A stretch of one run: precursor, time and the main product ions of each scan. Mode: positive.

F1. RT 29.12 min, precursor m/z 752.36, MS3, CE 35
251.156;0.06
495.536;0.03
564.238;0.14
581.169;0.04
591.429;0.08
609.379;0.04
627.434;0.08
635.477;0.06
636.125;0.07
652.469;0.57
653.140;1.00
678.434;0.03
690.300;0.07
698.393;0.12
706.559;0.04
707.643;0.04
708.477;0.16
716.069;0.10
716.746;0.04
724.559;0.38
734.397;0.59
735.450;0.24

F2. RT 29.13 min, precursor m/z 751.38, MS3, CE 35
393.337;0.01
415.235;0.03
422.326;0.01
452.167;0.03
505.371;0.05
522.088;0.02
537.091;0.01
545.744;0.04
553.483;0.01
563.354;0.06
566.445;0.03
581.400;0.05
583.691;0.01
621.887;0.06
652.444;1.00
689.413;0.06
705.266;0.09
707.592;0.09
715.463;0.08
716.078;0.05
723.503;0.30
733.430;0.32

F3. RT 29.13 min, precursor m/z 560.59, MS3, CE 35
310.250;0.03
346.114;0.02
365.894;0.02
371.348;0.04
400.067;0.03
422.221;0.03
456.233;0.03
457.446;0.03
470.079;0.06
473.097;0.08
474.222;0.03
478.408;0.10
486.863;0.18
487.485;0.13
488.161;0.04
495.984;0.07
499.390;0.07
534.661;0.02
543.278;0.09
544.145;0.04
551.828;1.00
552.500;0.29

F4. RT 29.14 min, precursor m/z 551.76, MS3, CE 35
197.212;0.11
212.136;0.13
329.279;0.24
353.484;0.26
413.922;0.16
455.905;0.10
456.622;0.11
470.001;0.25
474.058;0.13
478.441;0.41
482.280;0.14
488.005;0.13
492.422;0.10
496.711;0.11
518.570;0.19
525.830;0.15
529.488;0.37
534.009;0.11
537.381;0.40
539.540;0.09
542.907;1.00
543.594;0.81

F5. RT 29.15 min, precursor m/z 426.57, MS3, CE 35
302.741;0.03
328.760;0.05
329.377;0.01
337.468;0.04
345.627;0.04
352.043;0.02
362.753;0.03
372.105;0.10
377.748;0.06
378.538;0.02
383.717;0.16
402.440;0.01
405.912;0.24
409.499;0.01
411.224;0.03
411.936;0.03
415.106;1.00
417.141;0.02
420.494;0.03

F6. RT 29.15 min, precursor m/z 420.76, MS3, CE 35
130.237;0.20
173.175;0.10
303.539;0.49
306.559;0.13
314.703;0.27
316.495;0.12
328.986;0.27
338.942;0.31
341.480;0.16
363.716;0.69
372.285;0.30
375.809;0.29
377.981;1.00
405.231;0.24
411.526;0.76
414.850;0.81

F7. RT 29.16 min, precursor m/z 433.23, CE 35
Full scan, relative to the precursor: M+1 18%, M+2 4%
148.035;0.05
223.118;0.05
243.253;0.02
261.196;1.00
268.070;0.58
285.985;0.20
354.134;0.02
362.248;0.02
371.291;0.02
372.263;0.02
387.140;0.02
389.308;0.02
397.116;0.03
415.284;0.67
421.979;0.02

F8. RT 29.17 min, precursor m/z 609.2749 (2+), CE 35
346.338;0.02
444.124;0.01
478.325;0.02
486.927;0.06
499.586;0.02
551.847;0.08
552.522;0.02
560.554;1.00
588.490;0.02
591.856;0.01
600.648;0.03
719.280;0.02
748.505;0.03
749.289;0.02
774.439;0.06
775.515;0.02
805.990;0.03
843.650;0.01
847.252;0.01
976.392;0.01
991.464;0.02
992.569;0.02

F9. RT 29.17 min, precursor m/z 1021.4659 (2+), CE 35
1857.581;0.57
1870.071;0.16
1928.097;0.22
1931.259;0.34
1933.773;0.36
1936.269;0.17
1937.200;0.11
1939.935;0.14
1945.693;0.12
1947.190;0.39
1952.577;0.16
1960.641;0.11
1965.945;0.20
1969.359;1.00
1970.030;0.38
1975.195;0.10
1977.970;0.16
1982.641;0.10
1986.697;0.21
1988.260;0.48
1994.454;0.19
1999.838;0.16

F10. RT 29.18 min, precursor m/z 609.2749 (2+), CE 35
346.276;0.03
478.013;0.03
487.040;0.07
499.459;0.02
542.714;0.02
551.743;0.10
552.610;0.06
560.603;1.00
561.472;0.10
570.106;0.02
588.768;0.04
600.386;0.03
601.030;0.05
719.347;0.01
748.483;0.03
749.244;0.04
774.425;0.07
775.512;0.02
805.293;0.01
806.301;0.08
991.470;0.03
1089.560;0.02

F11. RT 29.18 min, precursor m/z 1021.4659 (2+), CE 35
910.951;0.13
1003.359;0.46
1883.606;0.20
1884.743;0.16
1897.345;0.13
1908.828;0.10
1921.809;0.20
1934.786;0.17
1949.263;0.32
1954.797;0.10
1964.325;0.85
1976.121;0.38
1979.013;0.54
1986.364;0.61
1988.677;0.19
1989.290;0.17
1991.875;0.52
1993.216;1.00
1994.415;0.14
1996.205;0.15
1998.094;0.25
1999.188;0.20

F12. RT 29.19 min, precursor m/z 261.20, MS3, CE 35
83.758;0.01
85.913;0.04
130.023;0.04
147.982;1.00
215.008;0.06
226.100;0.08
243.099;0.29

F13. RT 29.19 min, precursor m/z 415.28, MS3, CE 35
148.002;0.10
173.009;0.02
197.206;0.10
201.070;0.02
206.932;0.06
224.986;0.06
240.278;0.12
243.048;0.12
261.191;0.08
268.076;0.50
284.209;0.01
285.961;0.04
287.290;0.04
328.237;0.13
352.043;0.04
354.132;1.00
358.118;0.02
371.035;0.13
372.224;0.66
387.191;0.05
397.363;0.20
398.297;0.03

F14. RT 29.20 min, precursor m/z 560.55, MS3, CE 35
242.317;0.04
255.120;0.03
311.195;0.03
325.483;0.04
346.697;0.03
456.418;0.08
461.296;0.04
464.448;0.05
469.757;0.06
473.004;0.09
478.196;0.08
486.968;0.14
487.677;0.04
496.097;0.10
499.708;0.08
534.274;0.10
538.020;0.03
543.081;0.30
545.991;0.13
547.387;0.03
551.875;1.00
552.522;0.18

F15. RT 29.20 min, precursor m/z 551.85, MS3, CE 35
240.099;0.09
241.396;0.25
312.640;0.10
341.976;0.11
399.383;0.20
456.404;0.74
457.271;0.12
464.244;0.11
469.263;0.11
478.400;0.56
519.594;0.11
520.395;0.25
534.019;0.47
534.620;0.07
542.967;1.00
543.649;0.48

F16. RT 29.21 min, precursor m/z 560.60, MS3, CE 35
240.180;0.05
298.430;0.05
311.113;0.08
345.889;0.09
353.448;0.06
356.743;0.10
371.272;0.06
408.866;0.05
414.511;0.07
422.130;0.09
422.872;0.08
455.795;0.09
456.422;0.15
457.358;0.15
464.381;0.06
478.603;0.32
487.107;0.42
496.106;0.15
542.924;0.21
543.778;0.25
551.861;1.00
552.503;0.44

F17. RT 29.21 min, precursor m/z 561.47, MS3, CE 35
259.976;0.07
310.044;0.04
348.211;0.05
371.282;0.03
400.575;0.03
405.200;0.05
406.429;0.09
431.845;0.05
456.713;0.07
464.433;0.03
469.736;0.07
473.357;0.07
478.710;0.21
487.430;0.24
488.098;0.10
496.317;0.04
496.951;0.03
534.348;0.11
543.267;0.12
543.867;0.06
552.240;1.00
552.919;0.24

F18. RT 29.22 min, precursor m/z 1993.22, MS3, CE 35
1709.876;0.09
1836.417;0.19
1859.742;0.07
1872.894;0.35
1909.924;0.66
1913.364;1.00
1928.644;0.54
1944.334;0.11
1947.521;0.45
1949.548;0.08
1950.959;0.32
1955.668;0.14
1961.843;0.07
1962.844;0.10
1967.850;0.10
1975.214;0.81
1977.850;0.10
1981.509;0.72
1984.683;0.14
1988.165;0.09
1988.951;0.17
1991.413;0.08

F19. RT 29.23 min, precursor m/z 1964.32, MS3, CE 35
1782.794;0.38
1839.897;0.18
1846.740;0.30
1847.485;0.27
1877.520;0.19
1878.144;0.31
1887.998;0.73
1906.935;0.34
1911.784;1.00
1917.205;0.36
1919.280;0.17
1920.849;0.23
1926.884;0.40
1928.699;0.20
1930.123;0.46
1931.932;0.43
1936.858;0.15
1942.934;0.56
1952.688;0.13
1954.964;0.13
1958.485;0.42
1961.536;0.16

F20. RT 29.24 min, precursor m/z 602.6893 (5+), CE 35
200.980;0.01
559.496;0.04
563.102;0.04
590.136;0.01
661.656;0.02
666.176;0.01
694.413;0.03
698.979;0.29
703.478;1.00
704.319;0.02
705.011;0.01
711.671;0.03
716.231;0.08
881.826;0.02
887.934;0.03
1888.917;0.02
1977.949;0.01
1981.792;0.01
1988.691;0.11

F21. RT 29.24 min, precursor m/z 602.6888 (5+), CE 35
201.007;0.02
559.502;0.03
563.025;0.09
666.687;0.02
689.300;0.02
691.324;0.02
694.589;0.02
699.160;0.31
703.583;1.00
704.514;0.02
711.977;0.02
716.270;0.05
887.773;0.03
888.569;0.02
1842.253;0.04
1889.293;0.01
1930.682;0.31
1966.001;0.08
1967.097;0.03
1985.023;0.02
1986.893;0.08
1998.203;0.04

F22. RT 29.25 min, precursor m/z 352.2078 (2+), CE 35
173.088;0.16
200.995;0.26
302.184;0.01
334.629;0.01
343.290;0.54
402.351;0.02
503.360;1.00
504.456;0.03
571.374;0.06

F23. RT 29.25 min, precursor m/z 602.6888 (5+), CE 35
200.981;0.01
559.357;0.03
562.948;0.08
661.590;0.03
666.279;0.03
689.067;0.01
694.444;0.03
698.924;0.26
703.435;1.00
704.463;0.02
711.669;0.04
716.182;0.04
854.181;0.01
881.777;0.02
887.885;0.03
1821.390;0.02
1972.161;0.09
1978.943;0.02
1987.396;0.03
1993.405;0.01
1995.300;0.04
1998.689;0.07

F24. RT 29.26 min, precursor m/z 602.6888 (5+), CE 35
559.485;0.03
563.010;0.05
590.166;0.02
591.846;0.01
666.126;0.02
689.484;0.02
690.352;0.02
694.521;0.02
699.157;0.31
703.065;0.02
703.773;1.00
716.124;0.05
882.131;0.02
887.685;0.01
1891.372;0.04
1916.562;0.04
1943.814;0.02
1969.339;0.02
1989.051;0.02
1993.438;0.01
1994.363;0.02
1997.761;0.08

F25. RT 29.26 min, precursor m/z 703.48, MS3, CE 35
451.476;0.29
608.830;0.07
620.559;0.07
632.308;0.28
636.171;0.30
651.238;0.17
655.644;0.08
657.559;0.21
661.554;0.97
662.291;1.00
666.326;0.91
667.432;0.25
670.371;0.08
671.237;0.12
679.753;0.24
683.497;0.20
686.089;0.14
687.873;0.32
690.195;0.88
691.614;0.18
692.380;0.08
694.590;0.88

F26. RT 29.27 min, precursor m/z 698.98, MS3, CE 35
233.009;0.03
286.063;0.04
311.233;0.01
387.396;0.02
399.329;0.02
449.131;0.02
451.326;0.09
452.275;0.02
607.618;0.03
636.479;0.06
641.921;0.12
647.687;0.07
657.038;0.03
657.856;0.10
661.760;1.00
662.735;0.03
681.709;0.08
683.549;0.12
690.059;0.15

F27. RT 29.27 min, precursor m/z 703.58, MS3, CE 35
451.357;0.17
452.282;0.06
599.843;0.10
636.368;0.17
639.441;0.17
640.942;0.06
652.798;0.14
657.080;0.29
657.750;0.20
661.819;1.00
666.301;0.48
667.010;0.08
667.854;0.08
671.140;0.17
675.829;0.08
682.707;0.06
683.480;0.13
687.336;0.10
688.152;0.07
689.734;0.48
690.345;0.27
694.517;0.52

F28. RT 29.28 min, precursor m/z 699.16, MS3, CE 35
251.363;0.08
451.502;0.08
511.507;0.10
582.278;0.06
600.036;0.05
630.299;0.08
636.510;0.33
646.294;0.26
650.556;0.08
651.516;0.11
652.616;0.36
656.950;0.11
657.562;0.30
661.661;0.69
662.550;0.13
664.886;0.11
667.103;0.12
677.248;0.11
683.214;0.25
685.645;0.23
686.486;0.12
689.935;1.00

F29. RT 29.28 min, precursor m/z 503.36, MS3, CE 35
241.177;0.01
258.228;0.03
354.322;0.01
371.207;0.07
442.252;0.02
459.507;0.02
469.250;0.02
486.353;1.00

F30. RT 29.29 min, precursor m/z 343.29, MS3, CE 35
133.019;0.03
246.065;0.02
263.348;0.02
268.458;0.01
283.784;0.01
299.735;0.08
300.798;0.02
311.297;0.01
325.787;0.03
334.736;1.00
335.533;0.02

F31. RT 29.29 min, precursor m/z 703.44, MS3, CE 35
251.098;0.06
322.180;0.05
449.284;0.07
451.291;0.24
500.280;0.04
627.392;0.04
629.818;0.07
631.938;0.09
636.417;0.24
640.997;0.12
657.122;0.23
657.814;0.10
661.816;1.00
666.251;0.50
666.917;0.14
670.968;0.42
675.877;0.12
683.332;0.17
687.637;0.18
689.929;0.97
691.320;0.04
694.495;0.73

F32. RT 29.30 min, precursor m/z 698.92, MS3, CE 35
251.210;0.12
451.140;0.30
470.187;0.13
545.669;0.04
566.254;0.09
577.531;0.03
587.427;0.23
614.081;0.12
630.315;0.21
636.538;0.79
637.153;0.08
639.281;0.03
647.595;0.13
652.507;0.35
661.544;1.00
671.461;0.26
683.537;0.28
688.180;0.19
689.789;0.87

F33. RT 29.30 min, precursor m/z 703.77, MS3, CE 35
449.394;0.04
451.356;0.15
620.959;0.04
629.649;0.06
636.628;0.23
641.187;0.05
648.215;0.07
650.932;0.08
657.555;0.43
660.044;0.04
661.893;1.00
663.065;0.08
664.625;0.06
666.119;0.31
667.004;0.12
671.008;0.10
675.456;0.04
683.654;0.10
685.952;0.06
687.764;0.08
690.133;0.58
694.594;0.45

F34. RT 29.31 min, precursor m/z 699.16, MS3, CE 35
251.156;0.03
282.217;0.04
451.351;0.21
500.653;0.08
553.643;0.04
566.549;0.05
589.438;0.07
601.883;0.05
636.340;0.15
646.266;0.06
650.430;0.12
657.000;0.31
657.845;0.13
661.690;0.84
662.705;0.35
663.979;0.05
674.784;0.04
675.833;0.13
677.459;0.07
685.230;0.12
687.819;0.03
690.212;1.00

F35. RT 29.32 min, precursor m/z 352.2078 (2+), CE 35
173.134;0.16
201.049;0.26
302.232;0.01
334.894;0.01
343.336;0.60
402.346;0.02
503.425;1.00
504.391;0.03
571.468;0.04

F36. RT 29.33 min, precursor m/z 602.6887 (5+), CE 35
559.528;0.03
562.998;0.08
586.724;0.02
661.663;0.03
666.491;0.03
694.536;0.04
699.047;0.25
703.490;1.00
704.630;0.02
711.767;0.01
716.288;0.07
887.923;0.03
1885.048;0.05
1941.385;0.02
1974.469;0.03
1980.185;0.03
1984.354;0.02
1986.387;0.02
1990.195;0.02
1991.367;0.04
1995.835;0.03
1997.393;0.03

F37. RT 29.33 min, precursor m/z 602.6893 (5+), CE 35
559.447;0.05
563.076;0.06
661.625;0.01
666.142;0.01
694.623;0.04
699.056;0.28
703.550;1.00
704.773;0.02
711.854;0.02
716.247;0.08
854.337;0.01
881.866;0.01
887.962;0.04
1902.586;0.04
1928.451;0.01
1958.859;0.04
1963.721;0.01
1968.692;0.04
1979.812;0.03
1985.701;0.04
1991.569;0.05
1996.922;0.06

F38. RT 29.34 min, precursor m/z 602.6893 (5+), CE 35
559.461;0.02
563.042;0.06
661.912;0.02
666.325;0.04
689.843;0.01
694.663;0.04
698.509;0.01
699.127;0.29
702.980;0.02
703.620;1.00
711.884;0.04
716.293;0.06
887.639;0.01
1816.172;0.02
1945.439;0.01
1969.661;0.06
1977.469;0.01
1982.597;0.04
1991.236;0.03
1993.465;0.01
1996.061;0.01
1998.913;0.02

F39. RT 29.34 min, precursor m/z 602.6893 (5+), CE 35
559.430;0.03
562.988;0.10
590.181;0.01
592.289;0.02
661.514;0.02
666.132;0.01
694.511;0.04
698.899;0.32
703.391;1.00
704.385;0.02
711.473;0.02
716.290;0.07
881.775;0.01
887.862;0.03
1855.946;0.04
1938.781;0.02
1953.584;0.02
1968.801;0.06
1974.927;0.02
1978.061;0.01
1981.024;0.03
1982.365;0.07

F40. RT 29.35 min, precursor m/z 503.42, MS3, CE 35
258.206;0.03
343.271;0.01
371.395;0.06
389.390;0.02
414.470;0.01
442.290;0.02
459.352;0.01
486.354;1.00
487.325;0.01

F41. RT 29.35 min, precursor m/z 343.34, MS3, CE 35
132.987;0.02
201.027;0.01
229.162;0.01
234.384;0.01
263.468;0.01
286.263;0.06
299.729;0.11
300.819;0.06
301.832;0.02
320.802;0.02
325.802;0.09
328.615;0.01
334.741;1.00
336.920;0.02

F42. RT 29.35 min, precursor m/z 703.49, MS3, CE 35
451.371;0.32
452.255;0.07
612.085;0.07
634.639;0.07
636.294;0.19
639.134;0.08
654.722;0.11
657.100;0.31
658.389;0.08
661.670;0.79
662.343;0.34
666.292;0.44
667.118;0.10
671.136;0.23
672.093;0.12
675.624;0.10
683.692;0.19
685.560;0.12
688.102;0.13
690.131;1.00
692.341;0.12
694.540;0.75

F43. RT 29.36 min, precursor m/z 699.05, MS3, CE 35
251.174;0.02
393.216;0.03
432.300;0.01
451.327;0.12
452.289;0.04
559.480;0.03
586.741;0.03
611.175;0.04
624.732;0.02
632.229;0.10
636.461;0.08
641.460;0.06
643.981;0.05
646.146;0.10
653.552;0.11
657.295;0.19
661.849;0.37
675.897;0.05
689.945;1.00
690.667;0.08

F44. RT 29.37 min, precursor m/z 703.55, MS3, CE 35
449.254;0.08
451.421;0.16
452.527;0.07
500.391;0.12
522.759;0.12
631.003;0.07
633.907;0.08
636.375;0.29
639.669;0.16
641.203;0.09
655.129;0.18
657.121;0.34
661.927;1.00
666.355;0.27
667.083;0.16
671.288;0.18
675.611;0.19
679.884;0.07
687.921;0.27
690.027;0.77
692.290;0.12
694.629;0.49

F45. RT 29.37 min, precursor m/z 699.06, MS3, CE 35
245.395;0.02
304.594;0.09
352.304;0.03
416.332;0.02
451.307;0.16
566.381;0.04
582.652;0.06
625.295;0.13
630.717;0.16
632.084;0.10
636.556;0.06
640.854;0.11
646.709;0.08
650.994;0.03
652.893;0.33
657.148;0.39
658.076;0.07
661.683;1.00
677.928;0.07
683.561;0.19
685.551;0.15
690.049;0.73

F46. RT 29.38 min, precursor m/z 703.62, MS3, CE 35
449.262;0.08
451.347;0.17
636.267;0.27
637.172;0.08
641.045;0.16
651.092;0.13
653.185;0.09
654.698;0.11
657.151;0.13
657.792;0.07
661.792;1.00
662.619;0.18
666.442;0.56
667.226;0.08
671.063;0.26
675.537;0.14
678.236;0.07
683.516;0.10
688.137;0.28
690.006;0.53
690.726;0.28
694.526;0.70

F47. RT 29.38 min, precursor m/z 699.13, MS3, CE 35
251.159;0.04
322.149;0.03
323.288;0.02
347.412;0.04
431.098;0.02
451.385;0.08
521.908;0.04
522.511;0.04
615.409;0.03
631.710;0.05
632.384;0.06
646.491;0.11
648.376;0.04
657.086;0.28
661.953;1.00
662.763;0.02
675.977;0.05
682.984;0.03
684.066;0.20
687.472;0.05
688.260;0.08
690.218;0.47

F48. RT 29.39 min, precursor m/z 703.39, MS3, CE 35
449.196;0.04
451.466;0.09
576.795;0.05
611.606;0.06
622.752;0.05
627.235;0.05
631.960;0.05
636.495;0.04
638.920;0.07
647.756;0.07
650.000;0.11
652.767;0.12
657.337;0.26
659.886;0.06
661.666;1.00
666.150;0.41
667.148;0.10
671.750;0.07
675.494;0.10
683.393;0.17
690.064;0.41
694.433;0.46

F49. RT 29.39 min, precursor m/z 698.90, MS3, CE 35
251.051;0.09
304.096;0.07
449.327;0.06
451.397;0.19
452.331;0.03
453.393;0.04
499.962;0.05
541.343;0.04
566.685;0.03
632.116;0.09
636.530;0.37
646.084;0.18
647.423;0.08
650.950;0.14
654.874;0.11
657.105;0.19
661.631;1.00
662.390;0.18
664.206;0.09
669.055;0.19
683.599;0.21
685.682;0.08

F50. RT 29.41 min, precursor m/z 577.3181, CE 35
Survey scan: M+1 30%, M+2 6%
272.172;0.02
290.244;0.01
343.154;0.03
359.166;0.02
361.191;0.04
371.313;0.07
377.171;0.04
389.159;0.06
397.275;0.01
406.089;0.04
407.221;0.03
414.162;0.01
415.221;0.02
424.172;0.27
425.217;0.02
432.332;0.08
442.237;0.55
460.239;1.00
523.224;0.06
531.305;0.02
541.234;0.18
559.318;0.20

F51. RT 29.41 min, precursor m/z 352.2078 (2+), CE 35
173.108;0.15
201.053;0.24
343.318;0.56
402.393;0.01
486.570;0.01
503.417;1.00
504.519;0.01
571.440;0.05

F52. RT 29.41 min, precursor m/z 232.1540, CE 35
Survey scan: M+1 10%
84.957;0.32
173.036;1.00

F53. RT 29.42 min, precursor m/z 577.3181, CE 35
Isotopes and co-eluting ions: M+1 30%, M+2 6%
343.112;0.02
361.157;0.03
371.176;0.05
377.197;0.04
389.190;0.05
406.136;0.02
407.359;0.02
415.190;0.02
424.185;0.19
425.208;0.07
432.255;0.07
433.229;0.02
442.160;0.44
443.216;0.09
460.231;1.00
461.240;0.26
523.322;0.03
524.400;0.02
541.292;0.12
542.314;0.05
559.321;0.22
560.354;0.06

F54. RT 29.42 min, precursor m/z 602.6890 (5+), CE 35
559.284;0.03
563.187;0.08
590.229;0.03
661.790;0.03
666.143;0.03
694.642;0.03
699.025;0.35
703.494;1.00
707.531;0.02
711.750;0.02
716.325;0.03
887.815;0.06
1924.550;0.03
1930.346;0.02
1945.680;0.02
1959.836;0.02
1972.615;0.07
1981.851;0.02
1989.529;0.03
1992.456;0.03
1997.023;0.02
1999.085;0.08

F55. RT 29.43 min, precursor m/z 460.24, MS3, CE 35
254.149;0.02
271.505;0.01
272.226;0.03
288.160;0.02
343.012;0.02
359.273;0.01
361.055;0.04
397.319;0.02
398.294;0.02
406.188;0.05
406.951;0.03
414.260;0.03
415.309;0.03
416.322;0.01
424.253;0.49
425.417;0.02
432.340;0.10
442.174;1.00
442.780;0.01

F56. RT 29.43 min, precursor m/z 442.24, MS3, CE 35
171.138;0.02
242.189;0.01
254.168;0.03
272.289;0.09
307.622;0.01
313.429;0.03
325.166;0.06
326.253;0.02
341.039;0.07
343.135;0.22
378.459;0.02
379.112;0.02
396.056;0.02
396.696;0.01
397.317;0.06
398.119;0.02
399.513;0.01
406.105;0.22
407.227;0.08
414.221;0.04
424.223;1.00
425.367;0.13

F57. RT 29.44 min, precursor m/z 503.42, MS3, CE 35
241.123;0.02
258.226;0.03
343.330;0.01
354.352;0.01
371.256;0.05
389.117;0.02
414.426;0.02
442.270;0.02
459.385;0.02
486.328;1.00
487.388;0.02

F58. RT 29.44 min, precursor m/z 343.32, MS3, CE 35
133.020;0.03
173.105;0.01
200.918;0.01
234.416;0.01
243.466;0.01
246.044;0.02
263.371;0.02
286.627;0.01
291.531;0.02
292.216;0.02
299.657;0.10
300.659;0.03
317.256;0.01
319.761;0.01
325.675;0.08
334.730;1.00
335.375;0.03

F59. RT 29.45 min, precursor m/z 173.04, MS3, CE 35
84.926;1.00
154.676;0.05

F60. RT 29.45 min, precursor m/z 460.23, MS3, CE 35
242.053;0.02
254.160;0.02
260.121;0.01
272.252;0.05
288.032;0.01
313.344;0.01
340.935;0.01
343.226;0.02
359.190;0.04
361.170;0.05
389.127;0.01
397.284;0.02
406.199;0.02
407.256;0.02
414.191;0.02
415.294;0.01
416.335;0.02
424.188;0.44
425.247;0.02
432.306;0.09
442.200;1.00

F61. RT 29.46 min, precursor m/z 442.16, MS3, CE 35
171.058;0.02
228.183;0.01
242.284;0.02
254.151;0.02
270.028;0.02
272.071;0.04
307.437;0.01
324.125;0.01
325.190;0.08
326.187;0.01
341.050;0.03
343.152;0.29
371.298;0.01
396.252;0.07
397.171;0.16
398.146;0.03
399.073;0.02
406.139;0.22
407.162;0.12
414.173;0.08
424.191;1.00
425.215;0.27

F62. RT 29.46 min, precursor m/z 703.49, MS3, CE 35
251.117;0.08
449.415;0.10
451.377;0.39
453.498;0.07
590.130;0.12
624.767;0.10
631.661;0.12
636.496;0.40
639.534;0.11
646.369;0.13
654.853;0.09
657.495;0.50
660.257;0.11
661.762;0.93
662.640;0.16
666.462;1.00
671.600;0.26
676.232;0.08
683.824;0.10
689.889;0.29
690.530;0.11
694.626;0.30

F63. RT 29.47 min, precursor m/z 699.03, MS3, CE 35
251.319;0.03
451.414;0.10
508.026;0.14
531.547;0.05
568.154;0.24
615.089;0.10
639.075;0.23
657.126;0.39
661.661;1.00
662.673;0.10
676.064;0.07
677.508;0.39
683.424;0.11
687.791;0.27
688.698;0.20
689.963;0.56

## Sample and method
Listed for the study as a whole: food metagenome, blank sample
MS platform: LTQ-FT (Thermo Fisher Scientific)
Run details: food: Yogurt; organism: food metagenome
Project: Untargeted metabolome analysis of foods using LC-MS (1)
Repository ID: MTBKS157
